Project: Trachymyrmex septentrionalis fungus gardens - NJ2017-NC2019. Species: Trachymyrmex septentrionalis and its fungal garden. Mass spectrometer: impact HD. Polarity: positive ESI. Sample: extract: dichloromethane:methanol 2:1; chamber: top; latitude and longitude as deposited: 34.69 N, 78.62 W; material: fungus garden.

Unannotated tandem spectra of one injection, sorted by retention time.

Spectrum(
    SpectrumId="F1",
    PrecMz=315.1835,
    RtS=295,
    x=[315.183, 269.176, 227.126, 213.108, 209.113, 199.090, 188.094, 187.090, 171.056, 157.040, 147.054, 145.037, 131.057],
    ab=[13, 6, 9, 15, 6, 16, 12, 100, 15, 8, 9, 6, 6]
)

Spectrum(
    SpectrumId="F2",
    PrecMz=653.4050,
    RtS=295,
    x=[474.361, 473.357, 456.350, 455.345, 437.337, 425.335, 397.301, 337.167, 313.262, 239.221, 219.155, 218.144, 217.140, 215.162, 215.121, 205.138, 203.158, 203.121, 201.145, 187.127, 175.123, 163.014, 161.108, 159.091, 149.106, 149.070, 147.090, 135.053, 133.073, 123.087, 121.070, 109.070, 95.052],
    ab=[32, 100, 9, 20, 11, 5, 12, 18, 23, 11, 9, 4, 20, 4, 5, 9, 4, 8, 7, 5, 6, 7, 8, 8, 4, 8, 8, 4, 5, 19, 4, 6, 5]
)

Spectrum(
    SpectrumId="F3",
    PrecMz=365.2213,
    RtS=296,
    x=[365.221, 363.245, 347.209, 291.139, 277.124, 265.124, 236.118, 222.097, 221.096, 219.117, 205.099, 195.079, 184.050, 179.080, 165.065, 163.087, 161.108, 154.918, 145.076, 135.088, 121.071, 109.069, 108.995, 95.052, 81.032],
    ab=[7, 5, 4, 6, 9, 5, 20, 13, 100, 6, 4, 8, 6, 4, 4, 10, 6, 4, 5, 5, 7, 8, 6, 6, 4]
)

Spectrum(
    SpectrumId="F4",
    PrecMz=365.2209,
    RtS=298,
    x=[365.218, 277.124, 273.014, 255.001, 236.119, 235.109, 222.102, 221.096, 195.079, 193.060, 191.087, 187.124, 163.084, 163.016, 161.104, 159.088, 149.106, 145.073, 135.087, 133.074, 121.071, 119.055, 109.070, 108.993, 95.052, 93.037, 81.032],
    ab=[11, 8, 7, 4, 18, 6, 18, 100, 16, 4, 5, 5, 4, 10, 4, 5, 5, 5, 5, 11, 10, 8, 9, 11, 11, 5, 5]
)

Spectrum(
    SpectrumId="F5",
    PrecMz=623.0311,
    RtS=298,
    x=[623.032, 558.015, 541.007, 540.003, 477.985, 475.989, 457.979, 455.983, 415.965, 413.972, 395.960, 393.963, 373.958, 353.945, 351.952, 331.942, 329.948, 289.930],
    ab=[100, 26, 9, 83, 33, 17, 4, 15, 10, 12, 4, 17, 4, 4, 6, 11, 4, 6]
)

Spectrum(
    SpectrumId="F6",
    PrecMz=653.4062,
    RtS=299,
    x=[474.363, 473.359, 471.341, 456.350, 455.347, 438.340, 437.335, 397.296, 313.263, 255.194, 219.155, 217.139, 215.160, 213.145, 205.140, 203.123, 202.147, 201.143, 199.128, 189.142, 187.126, 185.111, 175.125, 173.109, 163.015, 161.106, 159.091, 149.106, 147.091, 141.063, 137.104, 135.089, 133.073, 123.087, 121.071, 109.070],
    ab=[26, 89, 16, 34, 100, 14, 49, 13, 21, 14, 12, 12, 16, 16, 19, 13, 22, 79, 25, 30, 27, 13, 31, 33, 27, 12, 23, 24, 15, 12, 12, 18, 17, 17, 21, 19]
)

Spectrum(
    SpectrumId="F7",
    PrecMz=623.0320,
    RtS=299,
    x=[623.032, 558.015, 541.006, 540.004, 477.986, 475.991, 457.978, 455.983, 415.966, 413.970, 395.960, 393.963, 373.956, 353.946, 351.951, 333.941, 331.943, 289.930, 287.935, 269.921, 125.962],
    ab=[100, 27, 12, 95, 36, 23, 5, 22, 13, 15, 5, 23, 5, 4, 8, 4, 13, 6, 5, 5, 4]
)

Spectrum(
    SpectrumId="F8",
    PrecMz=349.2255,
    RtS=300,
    x=[349.224, 347.209, 235.112, 221.097, 184.052, 173.108, 163.012, 105.040],
    ab=[100, 54, 18, 45, 5, 5, 5, 9]
)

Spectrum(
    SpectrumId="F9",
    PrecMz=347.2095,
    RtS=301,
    x=[347.208, 235.113, 221.096, 133.073, 109.068],
    ab=[55, 30, 100, 7, 5]
)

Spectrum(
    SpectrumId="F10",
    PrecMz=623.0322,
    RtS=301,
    x=[623.032, 559.017, 558.016, 541.006, 540.004, 478.983, 477.985, 475.989, 457.978, 455.983, 415.966, 413.970, 393.963, 351.951, 331.943, 291.927, 290.914, 289.930],
    ab=[100, 4, 27, 8, 88, 4, 34, 19, 5, 18, 11, 13, 21, 7, 9, 4, 4, 6]
)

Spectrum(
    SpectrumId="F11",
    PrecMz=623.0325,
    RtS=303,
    x=[623.032, 558.015, 541.007, 540.005, 478.986, 477.985, 475.991, 457.977, 455.983, 415.965, 413.971, 393.963, 353.944, 351.951, 331.943, 289.930, 269.922],
    ab=[100, 24, 9, 84, 4, 33, 20, 5, 19, 13, 12, 20, 4, 7, 10, 6, 4]
)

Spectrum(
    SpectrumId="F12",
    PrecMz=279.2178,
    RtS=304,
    x=[279.216, 221.095, 205.082, 173.108, 163.119, 163.088, 159.093, 149.105, 147.090, 145.075, 137.106, 137.067, 135.088, 135.052, 133.074, 131.058, 123.086, 121.073, 119.053, 117.040, 109.069, 107.053, 95.052, 93.035, 91.021, 83.050, 81.033, 79.018, 67.016],
    ab=[6, 6, 6, 8, 6, 6, 8, 6, 12, 16, 6, 7, 10, 6, 11, 20, 10, 16, 8, 9, 35, 23, 100, 23, 8, 8, 74, 12, 27]
)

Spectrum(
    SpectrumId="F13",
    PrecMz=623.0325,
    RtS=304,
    x=[623.032, 558.016, 541.007, 540.004, 477.986, 475.990, 457.978, 455.983, 415.967, 413.970, 395.962, 393.963, 391.968, 353.946, 351.952, 331.943, 311.936, 291.926, 290.915, 289.930, 287.935, 269.921],
    ab=[100, 31, 12, 98, 36, 20, 6, 22, 15, 16, 4, 21, 4, 4, 9, 14, 4, 5, 5, 8, 4, 4]
)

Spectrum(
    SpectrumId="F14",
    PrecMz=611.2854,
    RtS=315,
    x=[611.285, 609.351, 609.271, 579.263, 569.306, 568.299, 567.296, 566.282, 565.276, 552.258, 552.235, 551.227, 550.247, 549.236, 540.260, 539.260, 538.254, 537.246, 523.230, 521.211, 505.215, 494.267, 493.261, 479.236, 466.230, 465.224, 318.198, 317.197],
    ab=[100, 3, 23, 2, 3, 12, 28, 3, 8, 4, 4, 10, 2, 5, 2, 10, 27, 4, 3, 3, 3, 4, 2, 3, 3, 7, 5, 52]
)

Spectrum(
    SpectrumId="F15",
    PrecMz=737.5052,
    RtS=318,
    x=[737.504, 735.479, 735.434, 635.398, 441.325, 439.314, 438.190, 437.189, 321.228, 207.078, 184.051],
    ab=[100, 1, 1, 1, 1, 1, 1, 2, 1, 1, 2]
)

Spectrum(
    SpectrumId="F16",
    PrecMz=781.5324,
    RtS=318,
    x=[781.531, 779.482, 779.433, 485.317, 484.312, 483.380, 483.304, 482.328, 482.296, 481.305, 468.310, 467.307, 466.292, 465.293, 437.187, 377.205, 351.252, 337.218, 322.236, 321.227, 319.217, 314.268, 313.262, 279.217, 277.199, 184.052, 147.017, 109.070],
    ab=[100, 1, 1, 1, 1, 1, 6, 1, 1, 3, 1, 1, 1, 3, 1, 1, 1, 1, 1, 7, 1, 1, 1, 1, 1, 2, 1, 1]
)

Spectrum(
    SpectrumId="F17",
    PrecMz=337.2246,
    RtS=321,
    x=[337.229, 320.247, 297.246, 296.244, 283.129, 278.231, 261.205, 256.249, 247.070, 229.056, 209.083, 208.083, 207.079, 177.100, 168.112, 154.095, 149.069, 142.133, 140.079, 135.087, 133.074, 125.067, 123.049, 121.073, 109.070, 107.052, 95.049, 93.035, 81.033, 79.016],
    ab=[4, 5, 6, 72, 6, 22, 9, 5, 5, 7, 4, 10, 100, 9, 5, 4, 6, 6, 5, 10, 4, 4, 5, 6, 8, 6, 8, 7, 10, 4]
)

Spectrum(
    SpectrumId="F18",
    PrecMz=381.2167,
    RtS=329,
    x=[381.213, 379.233, 324.319, 311.291, 310.297, 292.287, 282.309, 282.264, 275.257, 268.286, 265.125, 235.112, 209.094, 173.110, 157.073, 137.029, 135.088, 123.050, 123.009, 121.073, 111.085, 109.069, 103.017, 97.067, 97.031, 96.048, 95.051, 93.034, 83.049, 82.030, 81.034],
    ab=[7, 9, 5, 11, 61, 32, 6, 5, 6, 100, 11, 17, 47, 8, 9, 5, 7, 6, 6, 8, 10, 16, 7, 5, 8, 9, 10, 7, 11, 6, 7]
)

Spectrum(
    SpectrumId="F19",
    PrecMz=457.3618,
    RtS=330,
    x=[457.363, 455.348, 444.379, 437.335, 229.178, 219.158, 207.151, 205.137, 203.158, 201.140, 199.129, 191.159, 189.142, 187.125, 185.111, 177.141, 175.125, 173.109, 165.066, 163.123, 161.110, 159.091, 157.075, 149.106, 149.070, 147.089, 145.073, 135.088, 133.072, 131.058, 123.089, 121.071, 119.056, 109.070, 107.054, 95.051],
    ab=[56, 100, 16, 14, 10, 13, 10, 13, 18, 18, 11, 11, 19, 14, 14, 12, 26, 16, 24, 16, 13, 23, 10, 16, 10, 29, 11, 25, 27, 11, 17, 17, 18, 25, 19, 20]
)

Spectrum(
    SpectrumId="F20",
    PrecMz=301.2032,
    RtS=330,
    x=[255.197, 211.129, 199.125, 197.111, 185.112, 174.110, 173.110, 171.093, 159.091, 157.075, 155.060, 147.090, 145.074, 143.058, 134.076, 133.073, 131.057, 129.042, 117.039, 109.071, 105.037, 95.053],
    ab=[4, 6, 4, 5, 16, 6, 43, 6, 38, 7, 6, 16, 15, 17, 8, 100, 44, 6, 29, 13, 16, 6]
)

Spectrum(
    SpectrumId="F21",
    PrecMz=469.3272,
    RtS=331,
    x=[469.330, 467.340, 425.339, 271.190, 241.175, 236.154, 235.153, 233.135, 217.137, 211.128, 207.154, 205.139, 203.161, 203.123, 199.123, 190.144, 190.029, 189.142, 187.124, 177.140, 175.126, 171.093, 161.109, 159.090, 155.081, 149.108, 147.089, 145.073, 137.068, 135.089, 123.087, 121.072, 119.055, 109.069, 107.054, 95.052],
    ab=[45, 100, 18, 10, 9, 10, 30, 15, 16, 9, 8, 9, 10, 9, 9, 9, 18, 42, 13, 21, 31, 8, 20, 13, 8, 10, 9, 9, 9, 11, 8, 11, 21, 12, 8, 33]
)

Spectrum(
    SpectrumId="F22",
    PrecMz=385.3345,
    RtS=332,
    x=[385.333, 312.300, 311.295, 310.298, 294.267, 293.282, 292.287, 282.301, 269.288, 268.285, 163.122, 149.108, 135.088, 123.087, 121.071, 111.085, 109.069, 107.053, 103.018, 97.067, 97.031, 96.047, 95.052, 93.035, 85.002, 83.050, 81.032, 69.031],
    ab=[14, 4, 31, 56, 5, 8, 34, 8, 20, 100, 6, 9, 6, 6, 14, 8, 10, 7, 8, 15, 9, 5, 11, 6, 4, 12, 4, 4]
)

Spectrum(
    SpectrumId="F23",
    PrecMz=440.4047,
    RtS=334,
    x=[440.403, 423.316, 407.322, 341.317, 340.311, 300.278, 284.254, 283.248, 237.145, 215.160, 215.123, 213.145, 205.137, 203.123, 201.143, 197.111, 189.141, 187.125, 175.125, 175.091, 173.111, 163.124, 161.108, 159.093, 147.090, 145.074, 143.058, 135.089, 133.073, 123.088, 121.070, 119.055, 109.070, 107.053, 102.059, 95.051],
    ab=[61, 21, 9, 28, 100, 19, 24, 86, 10, 12, 8, 10, 12, 9, 15, 12, 22, 12, 18, 9, 11, 15, 23, 15, 22, 12, 9, 15, 23, 13, 17, 15, 11, 25, 14, 16]
)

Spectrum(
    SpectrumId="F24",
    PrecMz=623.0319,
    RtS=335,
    x=[623.032, 605.242, 558.015, 545.216, 541.008, 540.003, 477.985, 475.991, 457.979, 455.982, 415.967, 413.970, 393.963, 373.956, 351.950, 331.943, 329.946, 290.914, 289.929, 287.934, 269.922, 125.962],
    ab=[100, 8, 28, 7, 12, 99, 37, 20, 8, 20, 14, 13, 25, 5, 9, 13, 4, 5, 7, 4, 4, 5]
)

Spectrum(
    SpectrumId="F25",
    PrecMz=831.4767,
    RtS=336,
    x=[831.477, 829.547, 829.467, 828.542, 815.570, 660.370, 659.362, 575.230, 507.400, 493.385, 467.370, 314.267, 313.262, 277.201, 229.126, 185.054, 184.051, 147.055],
    ab=[100, 2, 2, 2, 2, 2, 5, 6, 1, 3, 2, 2, 7, 2, 2, 2, 35, 2]
)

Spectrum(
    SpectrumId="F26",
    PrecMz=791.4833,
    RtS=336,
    x=[789.476, 612.425, 611.416, 481.293, 469.374, 468.371, 467.368, 374.181, 373.176, 315.271, 314.265, 313.261, 299.136, 239.221, 229.126, 184.052, 173.093, 155.082, 129.024, 119.054, 109.070],
    ab=[6, 8, 26, 6, 6, 35, 100, 15, 49, 5, 24, 97, 13, 9, 19, 15, 9, 22, 5, 4, 9]
)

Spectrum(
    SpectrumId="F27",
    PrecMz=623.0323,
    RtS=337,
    x=[623.032, 606.243, 605.238, 573.211, 558.015, 546.219, 545.218, 541.008, 540.004, 478.988, 477.984, 475.990, 457.979, 455.982, 415.966, 413.971, 393.963, 373.955, 351.949, 331.944, 329.947, 290.914, 289.930, 269.922, 125.962],
    ab=[100, 4, 12, 5, 29, 5, 10, 10, 93, 5, 35, 23, 6, 16, 13, 14, 22, 4, 8, 11, 4, 4, 8, 4, 4]
)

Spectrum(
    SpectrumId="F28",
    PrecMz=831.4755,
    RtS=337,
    x=[831.477, 829.513, 829.459, 829.041, 659.360, 575.230, 499.339, 494.391, 493.382, 347.086, 313.262, 279.213, 256.141, 255.143, 227.111, 185.055, 184.051, 163.052, 153.102],
    ab=[100, 4, 3, 2, 4, 5, 3, 3, 13, 2, 19, 2, 2, 10, 3, 3, 50, 2, 3]
)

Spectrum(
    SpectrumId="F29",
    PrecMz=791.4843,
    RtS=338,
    x=[789.568, 789.498, 789.446, 788.537, 788.478, 612.415, 611.415, 493.325, 482.295, 481.287, 469.375, 468.372, 467.367, 383.269, 374.176, 373.181, 349.269, 333.233, 314.267, 313.261, 300.136, 299.133, 293.197, 281.129, 279.219, 239.221, 229.127, 227.112, 189.094, 184.051, 155.081, 135.096, 129.027, 111.014, 109.069, 95.050],
    ab=[5, 6, 5, 6, 5, 12, 24, 4, 4, 5, 5, 26, 95, 5, 10, 49, 10, 7, 25, 100, 7, 11, 5, 6, 5, 8, 24, 4, 5, 40, 18, 5, 10, 4, 8, 6]
)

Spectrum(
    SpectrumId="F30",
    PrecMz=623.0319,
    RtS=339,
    x=[623.032, 606.242, 605.239, 573.214, 558.015, 546.220, 545.217, 541.007, 540.004, 478.982, 477.985, 475.989, 457.978, 455.982, 415.967, 413.969, 395.958, 393.963, 373.957, 351.950, 333.940, 331.943, 291.925, 290.915, 289.931, 269.924, 125.962],
    ab=[100, 4, 7, 4, 30, 4, 8, 10, 86, 4, 36, 21, 5, 19, 13, 14, 4, 20, 4, 10, 4, 12, 4, 4, 6, 4, 5]
)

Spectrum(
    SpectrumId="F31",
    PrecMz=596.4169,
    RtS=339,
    x=[596.416, 594.403, 594.243, 593.381, 593.302, 593.239, 579.421, 578.406, 537.222, 535.230, 534.216, 533.214, 506.223, 489.238, 313.105, 312.098, 311.216, 299.190, 281.122, 184.048, 161.107, 147.094, 121.071, 109.068],
    ab=[100, 1, 14, 1, 1, 21, 1, 6, 1, 1, 2, 3, 1, 1, 1, 1, 1, 1, 1, 1, 1, 1, 1, 1]
)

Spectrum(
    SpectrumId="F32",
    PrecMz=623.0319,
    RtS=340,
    x=[623.032, 559.019, 558.015, 541.006, 540.004, 477.986, 475.990, 457.980, 455.982, 415.965, 413.970, 395.960, 393.963, 373.954, 353.945, 351.951, 333.939, 331.944, 329.947, 311.936, 291.925, 289.929, 287.933, 269.921],
    ab=[100, 4, 31, 11, 90, 35, 21, 6, 20, 14, 14, 5, 23, 4, 4, 9, 5, 14, 4, 4, 4, 7, 6, 4]
)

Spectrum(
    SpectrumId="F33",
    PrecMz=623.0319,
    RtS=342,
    x=[623.031, 620.443, 619.437, 558.015, 541.006, 540.004, 477.985, 475.990, 457.978, 455.982, 415.965, 413.971, 393.963, 353.943, 351.949, 331.942, 329.947, 291.925, 290.912, 289.929, 287.934, 269.922, 125.962],
    ab=[100, 6, 4, 26, 9, 90, 34, 18, 7, 18, 14, 13, 21, 4, 8, 10, 4, 4, 4, 7, 5, 5, 4]
)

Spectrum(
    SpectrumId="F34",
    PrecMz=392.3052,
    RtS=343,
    x=[392.307, 374.291, 290.199, 276.179, 263.166, 262.162, 250.159, 221.154, 206.133, 192.116, 178.097, 173.110, 164.079, 159.092, 157.075, 150.062, 149.109, 148.999, 137.053, 136.045, 122.028, 93.992, 80.983],
    ab=[4, 14, 7, 5, 13, 100, 12, 8, 5, 7, 21, 5, 9, 4, 5, 19, 4, 4, 5, 11, 6, 20, 15]
)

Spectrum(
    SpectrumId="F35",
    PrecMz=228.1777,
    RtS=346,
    x=[175.127, 133.077, 123.054, 111.048, 109.069, 106.040, 97.066, 96.057, 95.051, 93.036, 91.019, 81.034, 67.016],
    ab=[5, 6, 5, 6, 32, 6, 8, 6, 100, 17, 11, 23, 16]
)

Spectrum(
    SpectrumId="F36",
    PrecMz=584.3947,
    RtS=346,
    x=[584.395, 567.388, 566.382, 558.012, 184.051, 179.045, 173.109, 164.010, 163.026, 153.031, 151.086, 151.051, 137.020, 135.052, 133.075, 123.026],
    ab=[100, 1, 2, 1, 1, 1, 1, 5, 1, 1, 1, 1, 1, 1, 1, 1]
)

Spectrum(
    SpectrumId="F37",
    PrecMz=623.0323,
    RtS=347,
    x=[623.032, 558.016, 541.008, 540.004, 478.982, 477.985, 475.990, 457.979, 455.982, 445.360, 428.356, 427.351, 415.965, 413.970, 409.339, 399.355, 393.963, 382.346, 381.344, 373.956, 353.944, 351.950, 331.943, 291.925, 290.914, 289.930, 287.935, 269.923, 159.093, 145.076, 125.963],
    ab=[100, 27, 9, 89, 4, 34, 22, 6, 19, 7, 8, 33, 13, 13, 15, 19, 20, 4, 23, 4, 4, 7, 11, 4, 4, 6, 4, 4, 4, 4, 5]
)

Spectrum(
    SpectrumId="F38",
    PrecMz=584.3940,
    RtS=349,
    x=[584.393, 582.407, 581.367, 567.386, 566.386, 565.264, 558.014, 415.347, 280.220, 279.216, 271.197, 257.055, 207.074, 195.043, 191.085, 184.050, 177.138, 177.066, 175.126, 164.010, 163.019, 153.027, 149.107, 147.091, 142.911, 137.032, 131.059, 124.011, 123.088, 119.057, 109.070, 95.052],
    ab=[100, 1, 1, 1, 2, 1, 2, 1, 1, 1, 1, 1, 1, 1, 1, 2, 1, 1, 1, 5, 1, 1, 1, 1, 1, 1, 1, 1, 1, 1, 1, 1]
)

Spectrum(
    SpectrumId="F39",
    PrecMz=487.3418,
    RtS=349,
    x=[485.349, 485.317, 485.109, 471.331, 470.332, 469.326, 427.314, 424.324, 423.321, 382.312, 381.306, 381.277, 340.268, 289.168, 269.175, 219.119, 184.051, 175.126, 157.076, 135.089, 133.075, 123.087, 109.070, 109.033],
    ab=[5, 6, 23, 8, 47, 100, 5, 11, 35, 6, 5, 8, 5, 4, 5, 4, 4, 5, 5, 5, 5, 6, 6, 4]
)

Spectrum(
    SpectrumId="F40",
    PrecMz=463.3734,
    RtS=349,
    x=[461.314, 444.378, 443.341, 427.349, 409.338, 381.342, 301.045, 300.049, 299.049, 284.998, 282.041, 281.036, 241.180, 227.024, 226.024, 225.025, 223.046, 213.142, 207.011, 203.088, 201.144, 199.128, 187.127, 177.068, 167.045, 165.067, 161.110, 159.092, 149.070, 147.091, 145.075, 133.073, 123.087, 121.070, 109.070, 95.051],
    ab=[14, 19, 10, 28, 21, 35, 11, 21, 100, 15, 10, 21, 12, 14, 17, 69, 37, 11, 15, 10, 11, 13, 11, 13, 15, 18, 12, 14, 13, 19, 22, 18, 10, 12, 17, 10]
)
